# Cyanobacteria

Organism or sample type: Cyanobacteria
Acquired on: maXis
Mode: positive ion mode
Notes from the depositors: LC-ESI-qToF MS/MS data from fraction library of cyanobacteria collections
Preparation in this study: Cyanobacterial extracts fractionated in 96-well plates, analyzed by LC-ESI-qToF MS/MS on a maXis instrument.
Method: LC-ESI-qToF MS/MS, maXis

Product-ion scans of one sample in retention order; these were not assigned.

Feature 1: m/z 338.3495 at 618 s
mz & I(rel) \\
114.0898 & 9 \\
139.1153 & 9 \\
142.1188 & 9 \\
156.1374 & 9 \\
163.1491 & 12 \\
170.1507 & 10 \\
191.1824 & 9 \\
198.1837 & 13 \\
212.2023 & 14 \\
223.2007 & 9 \\
226.2109 & 13 \\
237.2181 & 15 \\
247.2412 & 10 \\
268.2637 & 14 \\
303.3009 & 28 \\
304.3046 & 17 \\
321.3134 & 100 \\
322.3167 & 16 \\

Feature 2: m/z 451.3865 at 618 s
mz & I(rel) \\
95.0481 & 5 \\
123.0738 & 4 \\
133.0999 & 9 \\
141.0558 & 5 \\
163.1428 & 6 \\
179.1043 & 8 \\
185.1152 & 6 \\
189.0167 & 5 \\
197.1145 & 8 \\
301.1443 & 6 \\
383.7457 & 5 \\
413.2636 & 100 \\
413.3713 & 5 \\
413.3996 & 4 \\
414.2646 & 10 \\
448.4248 & 5 \\
449.3386 & 5 \\

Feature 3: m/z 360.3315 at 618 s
mz & I(rel) \\
136.1117 & 38 \\
158.9633 & 100 \\
226.9478 & 73 \\
311.0246 & 44 \\
318.0207 & 43 \\
328.1954 & 48 \\
358.1480 & 27 \\
358.3659 & 78 \\

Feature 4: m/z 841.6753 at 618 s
mz & I(rel) \\
220.9715 & 5 \\
226.9485 & 28 \\
301.0251 & 6 \\
301.1378 & 13 \\
413.2634 & 100 \\
414.2705 & 20 \\
415.2770 & 8 \\
430.9100 & 7 \\
451.3730 & 58 \\
452.3740 & 24 \\
505.3293 & 5 \\
583.3542 & 9 \\
612.4656 & 5 \\
667.3947 & 5 \\
681.3292 & 5 \\
793.9173 & 5 \\
838.5704 & 7 \\
839.5798 & 6 \\

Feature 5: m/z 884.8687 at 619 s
mz & I(rel) \\
183.2164 & 5 \\
202.8665 & 4 \\
226.9531 & 4 \\
301.1356 & 4 \\
365.1484 & 5 \\
413.2635 & 10 \\
414.2791 & 5 \\
451.3812 & 7 \\
452.3763 & 9 \\
491.8721 & 4 \\
494.5634 & 100 \\
494.6671 & 5 \\
495.2926 & 14 \\
495.5623 & 15 \\
496.2984 & 11 \\
496.5638 & 12 \\
497.2930 & 6 \\
522.6009 & 5 \\

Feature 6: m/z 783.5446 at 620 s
mz & I(rel) \\
185.0380 & 64 \\
301.0876 & 64 \\
373.1104 & 59 \\
385.1820 & 58 \\
391.2778 & 35 \\
393.2970 & 45 \\
413.2627 & 61 \\
414.2734 & 37 \\
445.3228 & 55 \\
451.3754 & 88 \\
469.2800 & 62 \\
485.2362 & 34 \\
497.3091 & 32 \\
541.2990 & 49 \\
555.3041 & 39 \\
569.3249 & 32 \\
597.3650 & 34 \\
709.4466 & 100 \\

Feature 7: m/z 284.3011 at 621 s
mz & I(rel) \\
123.1140 & 78 \\
178.9691 & 49 \\
179.9099 & 50 \\
191.0662 & 67 \\
206.9729 & 100 \\
209.9010 & 90 \\
242.0663 & 74 \\
243.1761 & 51 \\
277.1693 & 57 \\
282.1877 & 57 \\

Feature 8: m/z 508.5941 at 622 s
mz & I(rel) \\
134.9973 & 73 \\
148.0742 & 59 \\
179.0966 & 67 \\
256.2573 & 56 \\
268.2975 & 70 \\
280.1492 & 58 \\
285.3366 & 56 \\
318.7885 & 58 \\
355.2410 & 62 \\
367.3927 & 55 \\
374.8812 & 64 \\
376.3239 & 73 \\
404.3251 & 77 \\
413.2655 & 100 \\
437.1928 & 58 \\
441.2868 & 63 \\
468.4325 & 60 \\
506.4150 & 82 \\

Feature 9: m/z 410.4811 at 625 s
mz & I(rel) \\
171.0024 & 27 \\
173.0202 & 47 \\
184.9236 & 33 \\
246.9868 & 33 \\
277.9020 & 28 \\
301.1366 & 100 \\
341.2358 & 34 \\
371.1683 & 28 \\
375.2633 & 41 \\

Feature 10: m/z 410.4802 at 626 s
mz & I(rel) \\
146.9912 & 75 \\
164.1031 & 57 \\
165.1655 & 100 \\
188.0765 & 70 \\
206.8954 & 56 \\
229.0418 & 92 \\
252.8264 & 65 \\
301.1385 & 67 \\
302.1423 & 62 \\
333.3073 & 70 \\
371.1588 & 86 \\
408.2731 & 73 \\

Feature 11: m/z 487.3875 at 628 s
mz & I(rel) \\
226.9453 & 56 \\
231.1301 & 100 \\
232.1439 & 52 \\
242.9209 & 55 \\
280.8954 & 47 \\
320.8595 & 47 \\
338.8234 & 48 \\
350.8201 & 71 \\
359.2620 & 54 \\
360.3176 & 50 \\
376.2808 & 48 \\
397.3747 & 57 \\
413.2630 & 48 \\
449.3356 & 50 \\
452.7724 & 52 \\
467.3381 & 83 \\
484.2870 & 54 \\
485.3413 & 73 \\

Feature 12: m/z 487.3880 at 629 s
mz & I(rel) \\
192.1491 & 18 \\
207.1330 & 21 \\
226.9514 & 19 \\
231.1355 & 100 \\
232.1351 & 35 \\
233.1111 & 19 \\
259.9010 & 21 \\
303.8226 & 18 \\
314.2702 & 21 \\
315.1777 & 18 \\
353.0501 & 20 \\
359.3194 & 22 \\
390.2660 & 24 \\
410.1978 & 19 \\
469.7864 & 18 \\
480.5767 & 21 \\
485.3398 & 49 \\
485.3917 & 31 \\

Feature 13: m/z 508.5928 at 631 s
mz & I(rel) \\
160.1170 & 76 \\
176.1286 & 73 \\
199.0805 & 69 \\
215.1002 & 67 \\
226.9541 & 65 \\
256.2911 & 56 \\
307.0717 & 55 \\
361.7875 & 53 \\
368.7793 & 60 \\
371.1514 & 74 \\
394.8050 & 53 \\
414.7658 & 73 \\
450.8022 & 56 \\
487.8208 & 51 \\
489.3783 & 65 \\
505.4069 & 67 \\
505.5500 & 78 \\
506.5615 & 100 \\

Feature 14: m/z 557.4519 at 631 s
mz & I(rel) \\
121.0292 & 51 \\
128.9477 & 40 \\
145.1007 & 46 \\
156.9344 & 44 \\
190.1266 & 56 \\
203.1081 & 50 \\
213.0413 & 46 \\
285.1050 & 48 \\
289.9345 & 65 \\
311.3029 & 41 \\
397.2568 & 43 \\
433.3605 & 40 \\
487.3681 & 42 \\
554.8796 & 44 \\
555.3737 & 97 \\
555.4121 & 100 \\
555.6426 & 44 \\
555.8726 & 47 \\

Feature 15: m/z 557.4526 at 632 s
mz & I(rel) \\
125.0959 & 55 \\
151.0632 & 44 \\
158.9627 & 57 \\
173.0958 & 53 \\
226.9523 & 62 \\
282.0343 & 50 \\
343.2196 & 45 \\
420.9016 & 81 \\
487.3784 & 66 \\
491.3165 & 49 \\
491.3959 & 58 \\
493.3922 & 53 \\
517.3737 & 46 \\
517.5096 & 44 \\
520.8111 & 49 \\
554.3657 & 100 \\
554.8897 & 48 \\
555.4419 & 54 \\

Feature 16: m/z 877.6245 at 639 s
mz & I(rel) \\
169.0482 & 33 \\
228.1403 & 33 \\
241.1033 & 58 \\
271.1435 & 51 \\
285.1275 & 100 \\
299.1982 & 50 \\
369.2187 & 38 \\
373.1863 & 53 \\
403.2340 & 40 \\
431.2779 & 45 \\
447.2772 & 33 \\
519.3291 & 44 \\
564.3583 & 45 \\
635.3780 & 97 \\
649.3867 & 42 \\
663.4083 & 33 \\
677.4134 & 39 \\
859.5995 & 52 \\

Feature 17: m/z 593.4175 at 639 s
mz & I(rel) \\
127.1483 & 34 \\
137.0916 & 44 \\
184.8813 & 35 \\
185.8900 & 38 \\
209.1866 & 36 \\
250.8842 & 41 \\
288.9207 & 35 \\
313.2484 & 36 \\
335.2233 & 36 \\
369.1417 & 39 \\
456.8350 & 34 \\
481.2737 & 100 \\
495.5626 & 43 \\
529.4056 & 35 \\
574.4876 & 38 \\
590.5173 & 38 \\
591.3812 & 47 \\
591.4544 & 34 \\

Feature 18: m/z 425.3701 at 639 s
mz & I(rel) \\
111.0804 & 72 \\
140.9615 & 100 \\
170.9922 & 89 \\
184.8886 & 75 \\
226.9460 & 68 \\
231.1163 & 69 \\
252.8743 & 80 \\
288.9200 & 69 \\
303.3064 & 65 \\
372.6811 & 55 \\
423.3347 & 91 \\
423.7648 & 82 \\

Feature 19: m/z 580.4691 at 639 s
mz & I(rel) \\
158.9582 & 43 \\
173.1514 & 31 \\
181.1513 & 31 \\
226.9477 & 36 \\
230.0403 & 37 \\
273.1745 & 27 \\
327.1935 & 27 \\
393.6871 & 27 \\
445.8594 & 28 \\
446.8878 & 27 \\
516.3393 & 32 \\
536.2512 & 27 \\
563.4920 & 35 \\
577.5592 & 35 \\
577.8845 & 31 \\
578.3391 & 33 \\
578.3960 & 31 \\
578.4348 & 100 \\

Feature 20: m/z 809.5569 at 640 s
mz & I(rel) \\
90.9717 & 21 \\
317.0786 & 26 \\
335.2038 & 33 \\
339.1840 & 23 \\
374.2273 & 25 \\
385.1718 & 35 \\
468.9809 & 20 \\
495.4430 & 23 \\
497.2417 & 21 \\
497.3091 & 46 \\
498.3137 & 28 \\
499.2470 & 21 \\
553.2933 & 25 \\
569.3153 & 43 \\
626.3929 & 35 \\
721.4448 & 100 \\
722.4537 & 39 \\
749.5094 & 22 \\

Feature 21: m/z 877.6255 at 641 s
mz & I(rel) \\
226.9971 & 64 \\
228.1954 & 38 \\
241.1501 & 50 \\
257.1513 & 36 \\
357.2806 & 37 \\
373.2609 & 80 \\
387.3255 & 100 \\
403.3282 & 47 \\
413.3495 & 46 \\
431.3638 & 46 \\
448.3666 & 40 \\
563.4749 & 60 \\
564.4753 & 45 \\
635.5106 & 89 \\
649.5272 & 79 \\
663.5413 & 57 \\
677.5632 & 48 \\
859.7645 & 44 \\

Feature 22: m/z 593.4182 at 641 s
mz & I(rel) \\
156.1641 & 27 \\
158.9937 & 27 \\
184.9277 & 49 \\
220.1461 & 27 \\
226.9961 & 35 \\
253.3067 & 34 \\
257.2824 & 26 \\
325.2352 & 25 \\
336.3129 & 33 \\
371.2495 & 26 \\
388.9160 & 26 \\
447.3371 & 32 \\
448.3437 & 44 \\
481.3733 & 100 \\
482.3828 & 31 \\
522.4939 & 29 \\
583.6555 & 26 \\
591.4915 & 44 \\

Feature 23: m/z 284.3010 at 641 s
mz & I(rel) \\
113.1522 & 71 \\
171.1500 & 84 \\
171.1942 & 72 \\
175.1312 & 69 \\
209.1954 & 64 \\
233.1964 & 66 \\
240.9040 & 76 \\
244.9496 & 100 \\
257.2185 & 100 \\

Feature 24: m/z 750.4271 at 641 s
mz & I(rel) \\
103.9846 & 7 \\
158.9990 & 6 \\
226.9971 & 5 \\
234.1274 & 6 \\
243.9942 & 5 \\
316.2623 & 5 \\
475.0508 & 6 \\
494.6662 & 10 \\
522.6987 & 7 \\
628.5522 & 5 \\
653.4606 & 7 \\
709.1600 & 5 \\
709.5287 & 100 \\
710.5282 & 48 \\
711.5249 & 52 \\
712.5300 & 29 \\
713.5363 & 9 \\
747.9958 & 8 \\

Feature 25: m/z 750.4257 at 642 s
mz & I(rel) \\
206.1429 & 5 \\
293.2509 & 5 \\
357.1972 & 6 \\
360.3983 & 5 \\
434.3831 & 4 \\
494.6589 & 6 \\
581.5788 & 4 \\
653.4500 & 7 \\
654.4437 & 4 \\
693.4951 & 6 \\
694.4854 & 5 \\
709.5255 & 100 \\
710.5267 & 63 \\
711.5289 & 36 \\
712.5345 & 37 \\
713.5173 & 8 \\
746.9932 & 7 \\
748.5846 & 5 \\

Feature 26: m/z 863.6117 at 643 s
mz & I(rel) \\
158.9962 & 10 \\
238.0879 & 10 \\
249.2296 & 10 \\
260.1443 & 12 \\
315.1971 & 10 \\
364.0087 & 10 \\
387.3989 & 10 \\
388.9344 & 14 \\
522.7033 & 83 \\
523.7088 & 59 \\
524.7065 & 15 \\
655.5594 & 10 \\
703.5797 & 22 \\
759.9172 & 12 \\
790.4587 & 12 \\
793.7161 & 11 \\
797.4811 & 11 \\
861.7799 & 100 \\

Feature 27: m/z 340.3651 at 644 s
mz & I(rel) \\
98.0643 & 17 \\
107.0830 & 38 \\
109.0943 & 25 \\
111.1139 & 19 \\
128.1016 & 22 \\
170.1499 & 21 \\
191.1757 & 36 \\
198.1830 & 19 \\
241.2310 & 24 \\
250.0368 & 24 \\
256.2467 & 18 \\
276.1630 & 19 \\
296.2899 & 22 \\
296.3310 & 23 \\
321.3140 & 30 \\
322.3270 & 36 \\
337.3023 & 20 \\
338.3389 & 100 \\

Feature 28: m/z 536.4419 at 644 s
mz & I(rel) \\
170.1836 & 54 \\
200.9526 & 54 \\
266.2870 & 62 \\
311.2892 & 57 \\
316.7844 & 58 \\
334.8738 & 59 \\
336.2431 & 67 \\
336.9332 & 54 \\
399.3506 & 61 \\
400.8157 & 66 \\
430.9198 & 71 \\
441.3000 & 54 \\
453.7913 & 100 \\
492.5560 & 59 \\
532.8641 & 76 \\
533.4340 & 57 \\
533.6776 & 66 \\
534.3583 & 53 \\

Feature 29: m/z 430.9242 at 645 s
mz & I(rel) \\
159.0021 & 38 \\
162.0486 & 8 \\
171.1613 & 10 \\
199.8630 & 12 \\
227.0044 & 100 \\
252.9358 & 7 \\
295.0276 & 11 \\
311.3693 & 7 \\
322.3098 & 7 \\
359.0981 & 7 \\
363.0141 & 14 \\
391.4282 & 8 \\
402.3415 & 11 \\
428.3386 & 10 \\
428.4561 & 9 \\
429.3919 & 8 \\

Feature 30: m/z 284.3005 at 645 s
mz & I(rel) \\
115.9901 & 64 \\
167.1485 & 100 \\
194.9129 & 62 \\
203.9189 & 79 \\
269.2610 & 66 \\

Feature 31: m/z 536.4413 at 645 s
mz & I(rel) \\
121.1311 & 82 \\
157.0825 & 92 \\
159.1074 & 77 \\
167.0404 & 83 \\
168.2105 & 87 \\
186.1837 & 85 \\
231.8449 & 83 \\
277.2767 & 88 \\
288.9318 & 85 \\
336.9020 & 92 \\
337.0134 & 78 \\
420.9305 & 82 \\
441.4035 & 78 \\
453.9036 & 100 \\
520.6791 & 92 \\
532.9847 & 88 \\
533.5272 & 88 \\
534.4564 & 92 \\

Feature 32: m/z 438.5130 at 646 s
mz & I(rel) \\
189.0630 & 93 \\
196.1572 & 60 \\
203.1067 & 84 \\
248.1874 & 86 \\
269.3034 & 67 \\
316.2418 & 76 \\
321.9346 & 72 \\
323.1358 & 64 \\
371.2513 & 100 \\
373.2677 & 88 \\
383.2482 & 62 \\
396.3507 & 69 \\
401.0648 & 83 \\
401.2003 & 81 \\
435.0221 & 72 \\
435.3667 & 62 \\

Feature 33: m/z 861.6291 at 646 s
mz & I(rel) \\
146.1018 & 42 \\
173.0992 & 33 \\
227.0020 & 85 \\
228.1438 & 39 \\
243.1490 & 36 \\
285.2655 & 33 \\
327.2496 & 36 \\
383.9226 & 40 \\
441.4050 & 76 \\
442.4142 & 38 \\
453.3293 & 33 \\
495.6924 & 38 \\
522.7237 & 70 \\
523.7312 & 51 \\
631.0827 & 34 \\
660.9550 & 36 \\
733.6298 & 100 \\
859.6944 & 36 \\

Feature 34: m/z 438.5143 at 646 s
mz & I(rel) \\
149.1222 & 68 \\
158.9990 & 100 \\
184.9305 & 65 \\
218.9766 & 84 \\
253.9335 & 70 \\
306.2119 & 72 \\
315.2330 & 70 \\
321.9303 & 67 \\
362.4244 & 67 \\
368.9719 & 61 \\
371.2543 & 74 \\
371.2811 & 98 \\
389.4292 & 100 \\
402.8558 & 67 \\
432.7530 & 77 \\
436.3174 & 74 \\

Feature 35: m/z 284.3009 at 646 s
mz & I(rel) \\
144.1662 & 85 \\
159.0016 & 87 \\
168.0294 & 68 \\
177.0972 & 77 \\
219.0385 & 70 \\
242.2084 & 92 \\
244.0615 & 100 \\
265.2544 & 74 \\

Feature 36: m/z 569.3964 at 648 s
mz & I(rel) \\
158.9617 & 53 \\
171.0727 & 18 \\
216.9140 & 13 \\
226.9497 & 100 \\
254.2846 & 13 \\
294.9376 & 25 \\
306.1866 & 18 \\
313.1734 & 15 \\
322.1954 & 16 \\
362.9246 & 77 \\
363.9679 & 14 \\
367.1111 & 15 \\
430.9129 & 31 \\
431.9160 & 15 \\
457.2470 & 14 \\
483.3475 & 18 \\
524.3342 & 16 \\
567.3977 & 13 \\

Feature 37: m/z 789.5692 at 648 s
mz & I(rel) \\
153.0509 & 46 \\
197.0771 & 53 \\
230.0809 & 30 \\
281.1772 & 42 \\
285.1301 & 62 \\
329.1565 & 100 \\
329.2504 & 32 \\
343.2303 & 40 \\
360.2183 & 44 \\
363.2050 & 30 \\
387.2482 & 40 \\
403.2399 & 33 \\
413.2517 & 37 \\
431.2722 & 45 \\
491.3012 & 45 \\
547.3265 & 79 \\
561.3284 & 34 \\
576.3492 & 35 \\

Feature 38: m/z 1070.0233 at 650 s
mz & I(rel) \\
184.9305 & 9 \\
227.0038 & 17 \\
269.1755 & 9 \\
376.4001 & 11 \\
446.9891 & 9 \\
453.5319 & 11 \\
456.9415 & 10 \\
499.0177 & 13 \\
522.7194 & 100 \\
523.7254 & 51 \\
524.7334 & 21 \\
567.0278 & 13 \\
587.2830 & 9 \\
587.5532 & 11 \\
605.5466 & 10 \\
631.4415 & 9 \\
810.9677 & 10 \\
843.4280 & 9 \\

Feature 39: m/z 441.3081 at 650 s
mz & I(rel) \\
151.1836 & 54 \\
158.9994 & 53 \\
201.1595 & 57 \\
227.0036 & 100 \\
235.1878 & 47 \\
280.9882 & 57 \\
306.9681 & 42 \\
315.2372 & 60 \\
329.3282 & 51 \\
371.2627 & 32 \\
395.4000 & 42 \\
438.7238 & 47 \\
439.3862 & 51 \\
439.4542 & 52 \\

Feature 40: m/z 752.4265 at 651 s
mz & I(rel) \\
200.1642 & 6 \\
227.0296 & 6 \\
337.0188 & 6 \\
388.9352 & 6 \\
429.3318 & 6 \\
439.3797 & 6 \\
456.9517 & 6 \\
478.4536 & 6 \\
606.5522 & 6 \\
618.8952 & 11 \\
693.5161 & 13 \\
694.5143 & 13 \\
695.5108 & 6 \\
706.5107 & 7 \\
709.5515 & 100 \\
710.5586 & 55 \\
711.5510 & 34 \\
712.5622 & 20 \\

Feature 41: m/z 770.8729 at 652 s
mz & I(rel) \\
90.9975 & 7 \\
226.1455 & 7 \\
227.0053 & 100 \\
269.0419 & 7 \\
297.1916 & 8 \\
363.0135 & 13 \\
371.2893 & 8 \\
431.0182 & 14 \\
433.3268 & 7 \\
450.9459 & 8 \\
499.0227 & 10 \\
500.0107 & 10 \\
511.4612 & 18 \\
567.0238 & 25 \\
635.0287 & 9 \\
767.7630 & 15 \\
768.6502 & 7 \\
768.7750 & 8 \\

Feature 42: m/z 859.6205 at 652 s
mz & I(rel) \\
159.0031 & 10 \\
216.9725 & 12 \\
227.0028 & 62 \\
244.1644 & 10 \\
327.2961 & 11 \\
441.4020 & 100 \\
441.4515 & 9 \\
442.4061 & 17 \\
443.4081 & 19 \\
456.9514 & 12 \\
489.5195 & 10 \\
522.7226 & 18 \\
523.7325 & 23 \\
635.0187 & 9 \\
728.9583 & 15 \\
822.2543 & 10 \\
857.7965 & 10 \\
857.9725 & 10 \\

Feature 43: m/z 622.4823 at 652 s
mz & I(rel) \\
102.1170 & 68 \\
148.1080 & 63 \\
159.0043 & 64 \\
258.1606 & 54 \\
311.3664 & 59 \\
379.2328 & 59 \\
420.9954 & 100 \\
455.1277 & 67 \\
463.2236 & 63 \\
487.4868 & 57 \\
511.6622 & 64 \\
522.7170 & 99 \\
557.0129 & 88 \\
577.5699 & 63 \\
581.6338 & 62 \\
620.4061 & 78 \\
620.5829 & 57 \\
620.6314 & 69 \\

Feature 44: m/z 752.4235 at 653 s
mz & I(rel) \\
119.1150 & 10 \\
159.0118 & 8 \\
185.9337 & 9 \\
329.1461 & 8 \\
459.1667 & 8 \\
475.4666 & 10 \\
495.6804 & 10 \\
617.6355 & 9 \\
693.5115 & 14 \\
694.5212 & 11 \\
709.5527 & 100 \\
710.5563 & 37 \\
711.5519 & 49 \\
712.5538 & 16 \\
713.5720 & 10 \\
749.6998 & 15 \\
750.5888 & 15 \\
750.6364 & 8 \\

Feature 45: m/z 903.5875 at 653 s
mz & I(rel) \\
227.0592 & 38 \\
363.1018 & 18 \\
460.4475 & 21 \\
461.4526 & 21 \\
466.7576 & 22 \\
492.4870 & 30 \\
519.4891 & 32 \\
520.4979 & 100 \\
521.5061 & 21 \\
523.8538 & 19 \\
547.5300 & 18 \\
575.5363 & 18 \\
606.5720 & 44 \\
607.5762 & 21 \\
625.5644 & 33 \\
635.1812 & 17 \\
885.9865 & 27 \\
886.9743 & 24 \\

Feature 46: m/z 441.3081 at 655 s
mz & I(rel) \\
146.1013 & 46 \\
184.0272 & 43 \\
189.0596 & 44 \\
201.0009 & 57 \\
227.0064 & 38 \\
304.0869 & 38 \\
307.0411 & 39 \\
315.2359 & 40 \\
362.0830 & 41 \\
371.2578 & 76 \\
372.2503 & 37 \\
389.7942 & 35 \\
390.3839 & 39 \\
431.0853 & 51 \\
435.9718 & 39 \\
438.3817 & 47 \\
439.3925 & 46 \\
439.4672 & 100 \\

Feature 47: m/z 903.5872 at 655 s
mz & I(rel) \\
227.0035 & 100 \\
460.3336 & 49 \\
461.3376 & 28 \\
492.3687 & 39 \\
515.3674 & 24 \\
519.3586 & 35 \\
520.3682 & 87 \\
521.3771 & 43 \\
522.3808 & 20 \\
522.7281 & 26 \\
565.3887 & 20 \\
575.3983 & 23 \\
606.4300 & 77 \\
607.4402 & 37 \\
635.0284 & 33 \\
635.4328 & 69 \\
771.0377 & 28 \\
886.7674 & 24 \\

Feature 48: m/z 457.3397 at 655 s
mz & I(rel) \\
215.8826 & 53 \\
308.8716 & 73 \\
320.9384 & 100 \\
387.0166 & 53 \\
391.3087 & 47 \\
398.3095 & 59 \\
414.3591 & 70 \\
454.4808 & 43 \\
454.5144 & 58 \\
455.0672 & 61 \\
455.4429 & 54 \\

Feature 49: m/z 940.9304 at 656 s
mz & I(rel) \\
159.0014 & 16 \\
227.0035 & 9 \\
243.2036 & 7 \\
252.9476 & 9 \\
386.1086 & 9 \\
431.0157 & 11 \\
506.4511 & 7 \\
508.7014 & 18 \\
520.7242 & 9 \\
522.7217 & 100 \\
523.6719 & 8 \\
523.7250 & 38 \\
524.7225 & 13 \\
525.7283 & 11 \\
595.4679 & 8 \\
635.0673 & 7 \\
677.4742 & 8 \\
699.4457 & 10 \\

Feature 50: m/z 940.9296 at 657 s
mz & I(rel) \\
227.0050 & 7 \\
227.0406 & 4 \\
271.1706 & 5 \\
279.2611 & 6 \\
346.8710 & 5 \\
363.0158 & 6 \\
374.3088 & 5 \\
499.0435 & 5 \\
506.4415 & 5 \\
508.6999 & 13 \\
522.7222 & 100 \\
523.7240 & 43 \\
524.7401 & 10 \\
525.7345 & 5 \\
567.0170 & 9 \\
576.9173 & 6 \\
602.4531 & 4 \\
746.9219 & 5 \\

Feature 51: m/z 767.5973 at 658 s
mz & I(rel) \\
135.1089 & 13 \\
159.0408 & 11 \\
227.0594 & 100 \\
289.0581 & 10 \\
297.3245 & 10 \\
431.1187 & 33 \\
499.1412 & 25 \\
500.1460 & 19 \\
511.5841 & 30 \\
522.8647 & 16 \\
524.6462 & 10 \\
527.5870 & 10 \\
538.5726 & 10 \\
567.1641 & 24 \\
635.1863 & 36 \\
755.0199 & 10 \\
763.8770 & 12 \\
765.8644 & 14 \\

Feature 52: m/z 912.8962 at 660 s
mz & I(rel) \\
161.1028 & 10 \\
172.1936 & 11 \\
207.2534 & 11 \\
227.1049 & 10 \\
363.0959 & 11 \\
363.3729 & 12 \\
375.4024 & 10 \\
405.3344 & 11 \\
438.7127 & 12 \\
494.8027 & 100 \\
495.8058 & 29 \\
496.8274 & 12 \\
519.3024 & 10 \\
522.8504 & 14 \\
523.8574 & 11 \\
818.1582 & 10 \\
818.6651 & 10 \\
894.1115 & 11 \\

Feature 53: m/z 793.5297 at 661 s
mz & I(rel) \\
176.0681 & 44 \\
227.0043 & 100 \\
241.1563 & 49 \\
252.9332 & 64 \\
253.9428 & 46 \\
320.9361 & 43 \\
325.0843 & 58 \\
376.3495 & 47 \\
414.3917 & 62 \\
427.4601 & 45 \\
456.9887 & 46 \\
493.3842 & 48 \\
522.7175 & 66 \\
641.3333 & 52 \\
681.5550 & 64 \\
789.7624 & 56 \\
791.6724 & 54 \\
791.7144 & 93 \\

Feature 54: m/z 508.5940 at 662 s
mz & I(rel) \\
158.9639 & 19 \\
168.0631 & 19 \\
193.1238 & 20 \\
244.0763 & 17 \\
256.3017 & 27 \\
270.3203 & 17 \\
282.1478 & 18 \\
282.3117 & 17 \\
297.2386 & 20 \\
377.2042 & 17 \\
441.2911 & 100 \\
442.3005 & 28 \\
489.7866 & 18 \\
505.3743 & 19 \\
505.4503 & 18 \\
506.3726 & 21 \\
506.4478 & 17 \\
506.5658 & 22 \\

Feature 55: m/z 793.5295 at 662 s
mz & I(rel) \\
155.0794 & 61 \\
158.9626 & 53 \\
183.1006 & 54 \\
184.8852 & 100 \\
226.9471 & 80 \\
320.8558 & 74 \\
377.1849 & 63 \\
386.2610 & 56 \\
441.2969 & 78 \\
455.2578 & 52 \\
456.8324 & 65 \\
466.5426 & 52 \\
481.2840 & 78 \\
484.2741 & 57 \\
535.3231 & 58 \\
682.3922 & 55 \\
789.5407 & 56 \\
791.5219 & 98 \\

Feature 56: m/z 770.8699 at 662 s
mz & I(rel) \\
158.9605 & 11 \\
226.9484 & 100 \\
284.9060 & 10 \\
359.2206 & 14 \\
362.9240 & 23 \\
430.9130 & 17 \\
434.2383 & 11 \\
437.8750 & 11 \\
495.5430 & 10 \\
498.9032 & 19 \\
511.3287 & 11 \\
512.3605 & 10 \\
533.8643 & 10 \\
566.8879 & 31 \\
634.8768 & 11 \\
706.4476 & 10 \\
767.5677 & 28 \\
768.5706 & 20 \\

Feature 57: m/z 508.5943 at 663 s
mz & I(rel) \\
257.3076 & 36 \\
268.3012 & 27 \\
270.1627 & 30 \\
270.3135 & 45 \\
271.3155 & 28 \\
274.7721 & 28 \\
318.2384 & 30 \\
401.7405 & 31 \\
437.2143 & 30 \\
441.2564 & 33 \\
441.2950 & 100 \\
442.2969 & 77 \\
444.7754 & 32 \\
451.8004 & 27 \\
485.9677 & 39 \\
505.3400 & 29 \\
505.5145 & 28 \\
506.3412 & 45 \\

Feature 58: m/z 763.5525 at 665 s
mz & I(rel) \\
158.9603 & 49 \\
184.0999 & 28 \\
226.9515 & 100 \\
235.1040 & 29 \\
252.8815 & 29 \\
321.1936 & 35 \\
322.9010 & 27 \\
362.9242 & 41 \\
371.3080 & 30 \\
375.2496 & 37 \\
437.3286 & 31 \\
461.1363 & 28 \\
504.3940 & 27 \\
505.3779 & 32 \\
511.3477 & 47 \\
522.5953 & 52 \\
596.2794 & 27 \\
761.5698 & 45 \\

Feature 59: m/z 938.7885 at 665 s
mz & I(rel) \\
226.9521 & 18 \\
294.9334 & 9 \\
362.9475 & 12 \\
367.1431 & 9 \\
443.3387 & 9 \\
455.2993 & 11 \\
520.2379 & 9 \\
521.2735 & 10 \\
522.5959 & 100 \\
523.6053 & 32 \\
524.6024 & 12 \\
536.3867 & 10 \\
620.9224 & 11 \\
634.8749 & 9 \\
639.2678 & 11 \\
696.8047 & 11 \\
700.2819 & 13 \\
853.5408 & 12 \\

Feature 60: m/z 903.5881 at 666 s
mz & I(rel) \\
226.9502 & 14 \\
460.2233 & 28 \\
461.2286 & 13 \\
492.2505 & 28 \\
505.2232 & 17 \\
519.2392 & 29 \\
520.2460 & 100 \\
521.2500 & 21 \\
547.2740 & 11 \\
548.2738 & 12 \\
593.2755 & 10 \\
594.2836 & 11 \\
606.2842 & 58 \\
607.2878 & 25 \\
635.2892 & 23 \\
703.3510 & 9 \\
886.5610 & 18 \\
887.5695 & 15 \\
